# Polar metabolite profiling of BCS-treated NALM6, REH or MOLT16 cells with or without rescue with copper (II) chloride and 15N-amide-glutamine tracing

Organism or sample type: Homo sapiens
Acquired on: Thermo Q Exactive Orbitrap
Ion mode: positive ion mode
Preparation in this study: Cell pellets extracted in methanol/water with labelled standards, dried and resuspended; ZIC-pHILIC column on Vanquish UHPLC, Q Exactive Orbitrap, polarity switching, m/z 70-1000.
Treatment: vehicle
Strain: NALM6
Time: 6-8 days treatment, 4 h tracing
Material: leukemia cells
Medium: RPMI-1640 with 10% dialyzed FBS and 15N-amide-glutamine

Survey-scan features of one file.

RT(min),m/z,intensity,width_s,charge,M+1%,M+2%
6.54,126.066,1.6e5,12,-,-,-
6.54,148.087,1.4e5,15,-,-,-
6.54,149.082,1.1e5,18,-,-,-
6.54,89.997,1.0e5,21,-,-,-
6.54,293.040,1.0e5,66,-,-,-
6.54,164.082,1.0e5,12,-,-,-
6.54,134.071,1.0e5,12,-,-,-
6.54,262.175,9.9e4,19,-,-,-
6.54,161.092,9.6e4,62,-,-,-
6.54,276.070,8.6e4,83,-,-,-
6.54,188.093,7.9e4,23,-,-,-
6.54,165.077,7.5e4,13,-,-,-
6.54,204.124,7.4e4,13,-,-,-
6.54,340.029,6.7e4,77,-,-,-
6.54,245.076,6.7e4,10,-,-,-
6.54,219.097,6.6e4,10,-,-,-
6.59,154.098,3.5e5,12,-,-,-
6.59,217.045,3.1e5,13,-,-,-
6.59,758.562,1.4e5,12,-,-,-
6.59,309.064,1.3e5,19,-,-,-
6.59,145.097,9.9e4,9,-,-,-
6.59,782.563,9.3e4,6,-,-,-
6.59,733.554,8.6e4,12,-,-,-
6.59,811.600,7.1e4,10,-,-,-
6.59,784.579,6.3e4,15,-,-,-
6.61,101.071,6.3e5,6,-,-,-
6.61,97.076,6.3e5,6,-,-,-
6.61,137.082,3.3e5,12,-,-,-
6.61,111.092,2.7e5,10,-,-,-
6.61,203.067,1.9e5,10,-,-,-
6.61,247.092,1.7e5,13,-,-,-
6.61,166.098,1.5e5,15,-,-,-
6.61,110.071,1.4e5,9,-,-,-
6.61,137.071,6.8e4,43,-,-,-
6.61,232.107,6.8e4,16,-,-,-
6.61,103.087,6.6e4,13,-,-,-
6.64,98.071,2.6e5,7,-,-,-
6.64,398.975,1.8e5,31,-,-,-
6.64,128.143,1.3e5,60,-,-,-
6.64,194.129,5.9e4,16,-,-,-
6.66,152.057,2.3e5,18,-,-,-
6.66,119.082,5.9e4,54,-,-,-
6.69,146.045,5.2e5,19,-,-,-
6.69,155.048,4.9e5,18,-,-,-
6.69,197.056,9.8e4,43,-,-,-
6.69,319.037,5.9e4,21,-,-,-
6.74,172.116,7.6e4,88,-,-,-
6.76,178.123,1.8e5,29,-,-,-
6.76,201.051,6.8e4,15,-,-,-
6.79,188.056,8.3e4,18,-,-,-
6.79,134.081,7.2e4,19,-,-,-
6.81,203.139,1.4e5,21,-,-,-
6.84,129.102,5.3e5,22,1,9,-
6.84,118.123,1.6e5,16,-,-,-
6.84,150.113,8.9e4,15,-,-,-
6.86,101.071,2.2e5,6,-,-,-
6.86,90.547,2.0e5,46,-,-,-
6.86,97.076,2.0e5,6,-,-,-
6.86,112.087,1.8e5,10,-,-,-
6.86,278.086,1.2e5,24,-,-,-
6.86,220.027,8.4e4,18,-,-,-
6.86,90.659,6.0e4,47,-,-,-
6.88,102.128,1.9e5,32,-,-,-
6.88,830.904,1.5e5,40,1,36,-
6.88,194.045,6.3e4,46,-,-,-
6.88,207.061,6.1e4,56,-,-,-
6.91,418.947,9.5e4,29,-,-,-
6.93,459.974,9.1e4,98,-,-,-
6.96,90.091,3.8e5,15,-,-,-
6.96,496.939,1.4e5,31,-,-,-
6.96,852.173,1.2e5,13,1,39,35
6.96,252.047,1.0e5,18,-,-,-
6.96,260.019,6.8e4,18,-,-,-
6.96,320.077,6.4e4,13,-,-,-
6.96,372.991,6.2e4,32,-,-,-
6.96,513.086,6.1e4,28,-,-,-
6.98,113.107,3.9e5,19,-,-,-
6.98,300.068,6.9e4,12,-,-,-
7.03,72.081,5.6e5,18,-,-,-
7.03,123.097,1.4e5,15,-,-,-
7.03,394.068,1.3e5,16,-,-,-
7.03,202.180,6.1e4,59,-,-,-
7.06,132.095,2.8e5,18,-,-,-
7.06,852.882,2.2e5,18,1,33,26
7.06,240.109,2.1e5,25,-,-,-
7.06,444.378,1.9e5,115,1,26,-
7.06,168.077,1.8e5,19,-,-,-
7.06,630.046,1.4e5,22,1,32,-
7.06,359.227,1.1e5,12,-,-,-
7.06,103.039,8.5e4,47,-,-,-
7.06,413.140,8.3e4,13,-,-,-
7.06,83.085,6.6e4,56,-,-,-
7.06,169.064,6.6e4,18,-,-,-
7.06,295.210,5.8e4,35,-,-,-
7.08,117.068,3.7e5,6,-,-,-
7.08,177.088,1.9e5,19,-,-,-
7.08,224.103,1.9e5,24,-,-,-
7.08,224.039,1.3e5,12,-,-,-
7.08,159.151,6.4e4,10,-,-,-
7.11,166.072,2.8e5,25,-,-,-
7.11,242.124,1.9e5,22,-,-,-
7.11,302.242,1.0e5,66,-,-,-
7.11,518.257,6.7e4,105,-,-,-
7.13,116.067,3.7e5,6,-,-,-
7.13,220.094,3.1e5,15,-,-,-
7.13,436.141,2.7e5,13,1,24,-
7.13,804.939,1.7e5,12,-,-,-
7.13,124.024,1.1e5,15,-,-,-
7.13,456.916,1.0e5,16,-,-,-
7.13,183.062,8.9e4,25,-,-,-
7.13,176.140,6.4e4,27,-,-,-
7.16,440.942,5.2e5,15,1,13,9
7.16,116.066,5.1e5,16,-,-,-
7.16,197.001,1.9e5,19,-,-,-
7.16,721.503,1.9e5,43,1,42,-
7.16,408.970,1.5e5,12,-,-,-
7.16,206.077,1.5e5,22,-,-,-
7.16,457.303,1.2e5,112,-,-,-
7.16,199.001,1.1e5,21,-,-,-
7.16,858.890,7.2e4,12,-,-,-
7.16,242.076,6.1e4,9,-,-,-
7.18,181.029,3.8e5,24,-,-,-
7.18,230.186,3.3e5,9,-,-,-
7.18,173.201,2.6e5,146,-,-,-
7.18,461.358,1.8e5,98,1,35,-
7.18,140.002,1.7e5,18,-,-,-
7.18,335.156,9.6e4,9,-,-,-
7.18,449.223,8.7e4,12,-,-,-
7.18,222.055,8.1e4,19,-,-,-
7.18,205.191,7.8e4,89,-,-,-
7.20,160.133,2.0e5,24,-,-,-
7.20,164.092,1.7e5,13,-,-,-
7.20,161.165,1.7e5,19,-,-,-
7.20,277.054,1.4e5,15,-,-,-
7.23,806.938,3.0e5,10,1,30,25
7.23,249.107,2.3e5,12,-,-,-
7.23,174.022,1.3e5,9,-,-,-
7.23,410.967,1.3e5,10,-,-,-
7.23,168.069,1.2e5,37,-,-,-
7.23,318.164,1.2e5,6,-,-,-
7.23,362.227,1.0e5,7,-,-,-
7.23,243.110,8.6e4,7,-,-,-
7.23,256.081,8.3e4,12,-,-,-
7.23,260.196,7.0e4,12,-,-,-
7.23,267.108,6.9e4,9,-,-,-
7.25,367.003,7.1e5,10,1,16,9
7.25,116.074,5.9e5,24,-,-,-
7.25,187.108,5.4e5,10,-,-,-
7.25,130.050,5.3e5,12,-,-,-
7.25,388.986,4.8e5,9,-,-,-
7.25,214.032,3.7e5,12,-,-,-
7.25,257.076,3.7e5,10,-,-,-
7.25,116.076,3.5e5,28,-,-,-
7.25,190.108,3.3e5,15,-,-,-
7.25,251.123,3.0e5,10,-,-,-
7.25,245.076,2.3e5,13,-,-,-
7.25,88.112,2.1e5,21,-,-,-
7.25,201.051,2.1e5,10,-,-,-
7.25,361.123,2.1e5,16,-,-,-
7.25,289.102,2.0e5,12,-,-,-
7.25,784.954,2.0e5,9,-,-,-
7.25,271.091,1.8e5,10,-,-,-
7.25,190.084,1.8e5,10,-,-,-
7.25,317.085,1.6e5,13,-,-,-
7.25,304.149,1.6e5,10,-,-,-
7.25,248.112,1.4e5,16,-,-,-
7.25,348.993,1.4e5,6,-,-,-
7.25,273.071,1.4e5,13,-,-,-
7.25,158.093,1.4e5,19,-,-,-
7.25,204.033,1.2e5,7,-,-,-
7.25,183.077,1.1e5,13,-,-,-
7.25,387.102,9.1e4,12,-,-,-
7.25,352.058,9.0e4,7,-,-,-
7.25,241.081,9.0e4,10,-,-,-
7.25,176.128,8.8e4,9,-,-,-
7.25,259.104,8.2e4,7,-,-,-
7.25,404.959,7.4e4,7,-,-,-
7.25,373.170,6.7e4,7,-,-,-
7.25,243.098,6.5e4,32,-,-,-
7.25,561.993,6.4e4,6,-,-,-
7.25,315.069,5.9e4,6,-,-,-
7.28,217.082,6.1e5,12,-,-,-
7.28,229.081,5.2e5,16,-,-,-
7.28,297.070,3.1e5,10,-,-,-
7.28,172.061,3.1e5,12,-,-,-
7.28,258.060,2.9e5,12,-,-,-
7.28,191.103,2.3e5,13,-,-,-
7.28,109.040,1.7e5,10,-,-,-
7.28,388.086,1.6e5,12,-,-,-
7.28,776.961,1.6e5,9,-,-,-
7.28,276.070,1.6e5,10,-,-,-
7.28,307.112,1.5e5,16,-,-,-
7.28,303.081,1.5e5,12,-,-,-
7.28,178.108,1.4e5,9,-,-,-
7.28,287.086,1.4e5,35,-,-,-
7.28,205.082,1.3e5,13,-,-,-
7.28,258.107,1.3e5,9,-,-,-
7.28,559.996,1.3e5,9,-,-,-
7.28,121.040,1.3e5,10,-,-,-
7.28,305.097,1.3e5,15,-,-,-
7.28,424.079,1.2e5,9,-,-,-
7.28,432.148,1.2e5,10,-,-,-
7.28,186.040,1.2e5,13,-,-,-
7.28,264.071,1.1e5,10,-,-,-
7.28,266.086,1.0e5,26,-,-,-
7.28,140.034,1.0e5,25,-,-,-
7.28,227.066,9.9e4,19,-,-,-
7.28,224.113,9.8e4,16,-,-,-
7.28,310.175,9.6e4,7,-,-,-
7.28,125.035,9.5e4,9,-,-,-
7.28,188.092,8.8e4,31,-,-,-
7.28,288.070,8.8e4,7,-,-,-
7.28,121.088,8.4e4,18,-,-,-
7.28,253.081,7.1e4,6,-,-,-
7.28,145.134,7.0e4,84,-,-,-
7.28,196.061,7.0e4,13,-,-,-
7.28,259.091,6.8e4,7,-,-,-
7.28,101.115,6.7e4,66,-,-,-
7.28,170.081,5.9e4,9,-,-,-
7.30,121.081,4.3e5,19,-,-,-
7.30,272.076,4.1e5,25,-,-,-
7.30,328.062,4.1e5,10,-,-,-
7.30,217.118,3.6e5,13,-,-,-
7.30,184.061,3.3e5,19,-,-,-
7.30,213.087,2.9e5,86,-,-,-
7.30,199.072,2.2e5,13,-,-,-
7.30,242.065,1.8e5,13,-,-,-
7.30,143.045,1.7e5,15,-,-,-
7.30,244.081,1.6e5,12,-,-,-
7.30,128.071,1.4e5,46,-,-,-
7.30,373.123,1.4e5,9,-,-,-
7.30,636.037,1.2e5,9,-,-,-
7.30,146.118,1.1e5,9,-,-,-
7.30,371.053,1.1e5,10,-,-,-
7.30,363.138,9.3e4,19,-,-,-
7.30,542.961,8.5e4,7,-,-,-
7.30,358.075,6.8e4,7,-,-,-
7.30,142.086,6.5e4,87,-,-,-
7.30,319.112,6.0e4,13,-,-,-
7.33,75.076,6.0e5,19,-,-,-
7.33,275.086,4.4e5,25,-,-,-
7.33,241.154,3.7e5,24,-,-,-
7.33,318.080,3.4e5,15,-,-,-
7.33,421.144,3.2e5,10,-,-,-
7.33,434.128,2.8e5,13,-,-,-
7.33,157.097,2.1e5,16,-,-,-
7.33,278.099,2.0e5,15,-,-,-
7.33,501.390,1.0e5,19,-,-,-
7.33,404.117,1.0e5,12,-,-,-
7.33,175.072,8.2e4,19,-,-,-
7.33,241.117,8.1e4,29,-,-,-
7.33,602.995,7.5e4,7,-,-,-
7.33,379.003,6.9e4,7,-,-,-
7.35,538.005,4.8e5,12,1,29,-
7.35,155.045,1.9e5,19,-,-,-
7.35,359.253,1.4e5,21,-,-,-
7.35,233.065,1.4e5,12,-,-,-
7.35,778.510,1.1e5,24,-,-,-
7.35,116.081,1.0e5,15,-,-,-
7.35,424.143,9.2e4,7,-,-,-
7.35,116.058,8.1e4,19,-,-,-
7.35,326.106,7.3e4,10,-,-,-
7.35,116.059,7.2e4,16,-,-,-
7.35,506.347,6.3e4,18,-,-,-
7.35,219.019,6.1e4,13,-,-,-
7.35,438.219,5.8e4,53,-,-,-
7.35,357.080,5.8e4,9,-,-,-
7.38,98.071,3.7e5,6,-,-,-
7.38,103.087,2.3e5,12,-,-,-
7.38,341.046,1.7e5,22,-,-,-
7.38,316.064,1.4e5,15,-,-,-
7.38,244.093,9.9e4,16,-,-,-
7.38,391.097,9.8e4,16,-,-,-
7.38,130.061,8.9e4,52,-,-,-
7.38,331.063,8.7e4,13,-,-,-
7.38,202.181,7.3e4,68,-,-,-
7.38,536.166,7.2e4,69,-,-,-
7.38,148.097,6.4e4,49,-,-,-
7.38,329.096,6.3e4,13,-,-,-
7.40,347.096,1.1e5,19,-,-,-
7.40,110.071,1.0e5,34,-,-,-
7.40,442.098,9.0e4,19,-,-,-
7.40,163.098,8.9e4,15,-,-,-
7.40,612.996,8.9e4,9,-,-,-
7.40,176.092,8.8e4,27,-,-,-
7.42,319.064,4.8e5,25,1,16,-
7.42,173.056,4.2e5,18,-,-,-
7.42,237.163,1.0e5,93,-,-,-
7.42,135.102,9.5e4,106,-,-,-
7.42,632.966,8.7e4,12,-,-,-
7.42,410.069,8.0e4,24,-,-,-
7.42,307.266,6.5e4,41,-,-,-
7.45,384.152,6.9e5,13,1,11,-
7.45,194.103,6.8e5,16,1,11,-
7.45,220.081,5.7e5,24,-,-,-
7.45,485.070,1.8e5,12,-,-,-
7.45,174.998,1.7e5,12,-,-,-
7.45,174.077,1.7e5,38,-,-,-
7.45,189.124,1.7e5,19,-,-,-
7.45,788.153,1.0e5,12,-,-,-
7.45,457.111,9.1e4,13,-,-,-
7.45,164.144,8.2e4,61,-,-,-
7.45,172.116,7.3e4,65,-,-,-
7.45,144.138,6.7e4,56,-,-,-
7.47,192.087,6.3e5,22,-,-,-
7.47,289.071,4.1e5,25,-,-,-
7.47,382.133,2.9e5,15,-,-,-
7.47,246.060,1.5e5,13,-,-,-
7.47,463.088,1.5e5,13,-,-,-
7.47,167.034,1.3e5,43,-,-,-
7.47,154.098,1.1e5,25,-,-,-
7.47,152.082,9.9e4,22,-,-,-
7.47,288.075,9.3e4,15,-,-,-
7.47,170.093,8.9e4,31,-,-,-
7.47,681.024,7.1e4,7,-,-,-
7.47,462.161,7.0e4,16,-,-,-
7.47,131.082,7.0e4,18,-,-,-
7.47,168.077,6.7e4,13,-,-,-
7.47,293.086,6.0e4,34,-,-,-
7.50,228.050,2.6e5,15,-,-,-
7.50,786.159,2.4e5,15,-,-,-
7.50,263.087,1.9e5,22,-,-,-
7.50,499.067,1.7e5,18,-,-,-
7.50,155.034,1.6e5,25,-,-,-
7.50,213.123,9.7e4,55,-,-,-
7.50,500.140,8.8e4,7,-,-,-
7.50,245.193,8.2e4,67,-,-,-
7.50,294.115,7.1e4,56,-,-,-
7.52,147.044,7.0e5,13,1,12,24
7.52,119.049,6.3e5,13,-,-,-
7.52,98.071,4.4e5,9,-,-,-
7.52,256.092,4.3e5,16,-,-,-
7.52,322.075,3.2e5,21,-,-,-
7.52,381.043,2.9e5,15,-,-,-
7.52,206.102,2.5e5,24,-,-,-
7.52,183.029,2.5e5,15,-,-,-
7.52,143.034,2.2e5,27,-,-,-
7.52,209.044,2.2e5,25,-,-,-
7.52,118.065,2.1e5,18,-,-,-
7.52,113.035,1.6e5,15,-,-,-
7.52,547.129,1.3e5,12,-,-,-
7.52,129.092,1.3e5,15,-,-,-
7.52,150.076,1.2e5,9,-,-,-
7.52,91.054,1.1e5,19,-,-,-
7.52,276.194,1.0e5,112,-,-,-
7.52,274.091,9.0e4,26,-,-,-
7.52,221.065,8.3e4,15,-,-,-
7.52,137.060,7.3e4,12,-,-,-
7.52,384.294,7.0e4,165,-,-,-
7.52,121.065,7.0e4,9,-,-,-
7.52,380.154,6.8e4,10,-,-,-
7.52,375.102,6.3e4,7,-,-,-
7.52,452.136,6.2e4,6,-,-,-
7.55,321.128,5.9e5,22,1,13,-
7.55,367.048,4.5e5,22,1,14,-
7.55,137.079,3.6e5,13,-,-,-
7.55,144.096,3.0e5,13,-,-,-
7.55,173.082,2.6e5,15,-,-,-
7.55,301.031,2.3e5,21,-,-,-
7.55,141.018,2.1e5,19,-,-,-
7.55,173.045,2.0e5,16,-,-,-
7.55,113.023,1.6e5,27,-,-,-
7.55,703.007,1.5e5,19,-,-,-
7.55,421.037,1.5e5,13,-,-,-
7.55,399.145,1.4e5,12,-,-,-
7.55,453.173,1.3e5,10,-,-,-
7.55,389.118,1.3e5,12,-,-,-
7.55,366.051,1.1e5,24,-,-,-
7.55,194.113,1.0e5,13,-,-,-
7.55,366.137,1.0e5,19,-,-,-
7.55,386.167,9.3e4,9,-,-,-
7.55,533.131,9.1e4,10,-,-,-
7.55,179.034,8.4e4,12,-,-,-
7.55,347.107,7.2e4,26,-,-,-
7.55,73.028,6.0e4,15,-,-,-
7.55,445.382,5.9e4,18,-,-,-
7.57,227.055,6.3e5,22,1,13,-
7.57,197.045,4.7e5,22,-,-,-
7.57,555.110,1.9e5,12,-,-,-
7.57,279.070,1.8e5,21,-,-,-
7.57,399.069,1.5e5,12,-,-,-
7.57,326.083,1.1e5,18,-,-,-
7.57,85.028,1.1e5,16,-,-,-
7.57,663.451,1.1e5,70,-,-,-
7.57,163.039,7.4e4,34,-,-,-
7.57,71.013,7.2e4,24,-,-,-
7.57,349.074,6.6e4,12,-,-,-
7.57,183.078,6.1e4,7,-,-,-
7.60,389.030,2.4e5,22,-,-,-
7.60,137.082,1.8e5,16,-,-,-
7.60,153.066,1.8e5,19,-,-,-
7.60,125.082,1.7e5,35,-,-,-
7.60,229.154,1.6e5,21,-,-,-
7.60,122.072,1.5e5,24,-,-,-
7.60,136.087,1.4e5,24,-,-,-
7.60,435.206,1.4e5,19,-,-,-
7.60,185.045,1.2e5,21,-,-,-
7.60,138.066,1.1e5,24,-,-,-
7.60,390.119,1.0e5,24,-,-,-
7.60,198.149,9.2e4,61,-,-,-
